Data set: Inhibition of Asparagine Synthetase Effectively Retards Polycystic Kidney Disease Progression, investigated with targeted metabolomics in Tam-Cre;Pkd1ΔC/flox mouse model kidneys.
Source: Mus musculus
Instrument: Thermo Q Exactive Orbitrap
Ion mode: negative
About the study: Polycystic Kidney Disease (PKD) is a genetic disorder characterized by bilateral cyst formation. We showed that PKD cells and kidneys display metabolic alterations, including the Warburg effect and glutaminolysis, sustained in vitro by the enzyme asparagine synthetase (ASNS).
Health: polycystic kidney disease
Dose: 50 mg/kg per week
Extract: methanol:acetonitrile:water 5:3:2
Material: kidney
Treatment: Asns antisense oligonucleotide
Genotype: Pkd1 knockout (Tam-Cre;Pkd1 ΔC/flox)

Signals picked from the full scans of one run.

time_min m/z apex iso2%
2.00 400.216 2.3e5 -
2.00 409.236 1.9e5 -
2.00 638.331 1.7e5 -
2.00 617.357 1.4e5 -
2.00 590.346 7.9e4 -
2.00 237.150 7.6e4 -
2.00 745.550 3.2e5 -
2.00 415.234 2.3e5 -
2.00 351.217 2.2e5 -
2.00 851.564 1.8e5 -
2.00 66.591 1.6e5 -
2.00 395.244 1.5e5 -
2.00 804.576 1.3e5 -
2.00 653.301 1.3e5 -
2.00 367.231 1.2e5 -
2.00 923.506 1.1e5 -
2.00 824.581 1.0e5 -
2.00 874.596 8.6e4 -
2.00 84.800 7.4e4 -
2.00 261.985 6.1e4 -
2.00 371.226 5.6e4 -
2.00 733.550 5.4e4 -
2.01 448.274 4.8e5 -
2.01 760.569 3.8e5 -
2.01 831.595 2.4e5 -
2.01 852.577 2.1e5 -
2.01 439.270 1.6e5 -
2.01 403.195 1.3e5 -
2.01 290.197 1.3e5 -
2.01 483.297 1.2e5 -
2.01 889.579 1.2e5 -
2.01 439.125 1.1e5 -
2.01 500.278 1.0e5 -
2.01 388.216 9.8e4 -
2.01 136.863 9.2e4 -
2.01 527.323 8.8e4 -
2.01 371.084 7.4e4 -
2.01 308.198 6.0e4 -
2.01 407.280 2.2e5 -
2.01 561.814 1.7e5 -
2.01 753.383 1.6e5 -
2.01 362.172 1.4e5 -
2.01 809.517 8.8e4 -
2.01 455.268 6.2e4 -
2.01 75.009 5.7e4 -
2.02 257.176 3.3e5 -
2.02 486.257 2.3e5 -
2.02 481.295 2.1e5 -
2.02 474.257 1.9e5 -
2.02 729.383 1.4e5 -
2.02 426.232 9.6e4 -
2.02 267.160 5.6e4 -
2.02 209.155 5.4e4 -
2.02 311.223 5.3e4 -
2.02 403.213 5.2e5 -
2.02 826.561 5.0e5 -
2.02 865.579 4.7e5 -
2.02 165.056 4.7e5 -
2.02 417.156 4.6e5 -
2.02 389.197 3.5e5 -
2.02 353.215 3.2e5 -
2.02 790.560 2.1e5 -
2.02 253.144 1.4e5 -
2.02 870.622 1.4e5 -
2.02 232.098 1.3e5 -
2.02 874.560 1.2e5 -
2.02 357.192 1.0e5 -
2.02 850.596 9.3e4 -
2.02 331.191 8.1e4 -
2.02 391.225 7.8e4 -
2.02 285.083 5.4e4 -
2.02 771.516 5.3e4 -
2.02 417.211 6.0e5 -
2.02 403.140 1.4e5 -
2.02 285.171 1.4e5 -
2.02 853.579 1.1e5 -
2.02 287.186 1.0e5 -
2.02 678.362 9.6e4 -
2.02 471.261 7.3e4 -
2.02 251.060 6.8e4 -
2.02 341.233 6.3e4 -
2.02 313.202 5.5e4 -
2.03 270.207 6.0e5 -
2.03 158.061 5.9e5 -
2.03 818.592 3.0e5 -
2.03 291.160 1.5e5 -
2.03 697.357 1.3e5 -
2.03 156.991 5.3e4 -
2.03 762.585 5.5e5 -
2.03 830.592 4.7e5 -
2.03 850.560 3.5e5 -
2.03 475.265 3.4e5 -
2.03 390.268 2.3e5 -
2.03 351.221 2.2e5 -
2.03 106.041 2.2e5 -
2.03 152.035 1.7e5 -
2.03 511.304 1.2e5 -
2.03 269.176 1.1e5 -
2.03 890.590 1.1e5 -
2.03 832.601 8.7e4 -
2.03 287.223 5.5e4 -
2.04 513.310 4.8e5 -
2.04 155.108 2.9e5 -
2.04 622.336 2.1e5 -
2.04 432.279 1.9e5 -
2.04 854.592 1.8e5 -
2.04 760.513 9.5e4 -
2.04 431.228 9.0e4 -
2.04 97.328 8.0e4 -
2.04 832.512 6.5e4 -
2.04 792.576 5.8e4 -
2.04 849.547 5.7e4 -
2.04 868.608 3.7e5 -
2.04 557.336 2.8e5 -
2.04 463.264 2.0e5 -
2.04 888.576 2.0e5 -
2.04 828.569 9.9e4 -
2.04 444.198 8.2e4 -
2.04 375.274 6.8e4 -
2.04 836.581 6.6e4 -
2.04 457.244 6.4e4 -
2.04 815.564 6.4e4 -
2.04 482.254 5.9e4 -
2.04 315.145 5.6e4 -
2.05 391.213 4.0e5 -
2.05 566.346 3.7e5 -
2.05 782.498 3.5e5 -
2.05 489.278 3.3e5 -
2.05 406.242 2.8e5 -
2.05 395.247 1.6e5 -
2.05 407.245 1.4e5 -
2.05 416.248 1.1e5 -
2.05 387.202 1.1e5 -
2.05 295.155 9.9e4 -
2.05 645.389 8.1e4 -
2.05 866.592 5.1e5 -
2.05 333.247 3.8e5 -
2.05 197.061 3.0e5 -
2.05 802.560 2.7e5 -
2.05 377.283 2.6e5 -
2.05 382.242 1.4e5 -
2.05 297.047 1.4e5 -
2.05 438.299 1.0e5 -
2.05 251.114 9.0e4 -
2.05 439.273 8.6e4 -
2.05 813.540 7.8e4 -
2.05 784.508 5.9e4 -
2.06 215.165 3.3e5 -
2.06 365.236 2.2e5 -
2.06 255.079 2.1e5 -
2.06 389.326 1.9e5 -
2.06 808.513 1.5e5 -
2.06 571.312 1.2e5 -
2.06 257.076 7.7e4 -
2.06 166.051 7.3e4 -
2.06 248.080 6.8e4 -
2.06 90.059 6.7e4 -
2.06 225.150 6.5e4 -
2.06 837.547 6.1e4 -
2.06 849.584 5.4e4 -
2.06 387.287 3.7e5 -
2.06 229.181 3.2e5 -
2.06 239.165 2.1e5 -
2.06 636.388 1.2e5 -
2.06 476.272 8.6e4 -
2.06 327.254 6.4e4 -
2.06 329.197 5.7e4 -
2.06 215.051 3.1e5 -
2.06 379.234 2.3e5 -
2.06 437.267 9.1e4 -
2.06 214.153 5.3e4 -
2.06 385.223 5.2e4 -
2.07 409.263 1.9e5 -
2.07 229.145 9.7e4 -
2.07 113.036 6.7e4 -
2.07 349.202 6.3e4 -
2.07 636.350 1.5e5 -
2.07 138.587 9.5e4 -
2.07 556.326 8.3e4 -
2.07 315.218 7.6e4 -
2.07 345.192 6.9e4 -
2.07 361.010 6.7e4 -
2.08 530.302 5.1e5 31
2.08 612.261 4.5e5 -
2.08 299.186 3.4e5 -
2.08 557.320 1.8e5 -
2.08 449.312 1.6e5 -
2.08 787.532 1.4e5 -
2.08 193.087 1.4e5 -
2.08 412.171 1.2e5 -
2.08 638.440 1.0e5 -
2.08 537.332 9.8e4 -
2.08 848.581 8.7e4 -
2.08 372.139 8.6e4 -
2.08 461.182 8.0e4 -
2.08 243.124 6.5e4 -
2.08 136.893 5.9e4 -
2.08 159.066 5.9e4 -
2.08 473.403 4.7e5 -
2.08 271.192 3.4e5 -
